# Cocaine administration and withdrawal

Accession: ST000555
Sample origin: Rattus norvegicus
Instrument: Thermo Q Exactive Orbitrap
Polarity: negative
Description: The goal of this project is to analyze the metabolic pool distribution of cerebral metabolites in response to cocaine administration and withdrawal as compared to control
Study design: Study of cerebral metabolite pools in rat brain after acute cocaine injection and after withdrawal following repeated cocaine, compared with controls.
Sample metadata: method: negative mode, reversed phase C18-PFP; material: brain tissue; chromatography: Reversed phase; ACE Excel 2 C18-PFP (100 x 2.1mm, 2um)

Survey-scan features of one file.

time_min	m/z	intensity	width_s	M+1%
4.67	311.3	7.2e5	2	19
4.67	155.1	6.8e4	2	-
4.67	333.2	6.4e4	2	26
4.68	243.1	1.4e5	2	15
4.71	335.2	5.8e4	2	22
4.72	422.3	5.5e4	2	33
4.80	379.9	1.1e5	2	26
4.80	382.0	7.3e4	2	22
4.82	422.2	1.4e5	2	28
4.83	406.3	1.1e5	2	30
4.86	999.8	7.7e4	2	-
4.86	857.2	6.5e4	2	-
4.87	313.3	4.6e5	2	20
4.87	277.3	6.4e4	2	20
4.88	361.3	8.6e4	2	24
4.89	394.3	1.3e5	2	31
4.89	397.3	5.3e4	2	31
4.90	190.2	6.5e6	1	10
4.90	189.3	1.2e6	1	-
4.90	188.4	1.5e5	2	-
4.90	958.9	6.6e4	2	-
4.91	241.2	6.2e5	3	16
4.91	215.2	5.6e4	2	13
4.93	297.2	6.3e4	2	16
4.93	171.2	5.8e4	2	15
4.94	422.3	1.3e5	2	27
4.98	412.9	7.2e4	2	13
4.99	514.4	8.7e4	2	32
4.99	422.2	5.6e4	2	-
5.00	379.3	1.0e6	2	20
5.00	241.2	3.2e5	2	17
5.00	243.2	1.5e5	2	19
5.01	407.3	1.3e6	2	22
5.01	837.6	1.5e5	1	60
5.01	815.4	1.4e5	1	-
5.01	491.0	9.2e4	2	35
5.03	223.2	1.0e5	2	18
5.03	279.2	5.6e4	2	-
5.03	227.2	5.4e4	2	17
5.05	243.2	1.3e6	2	15
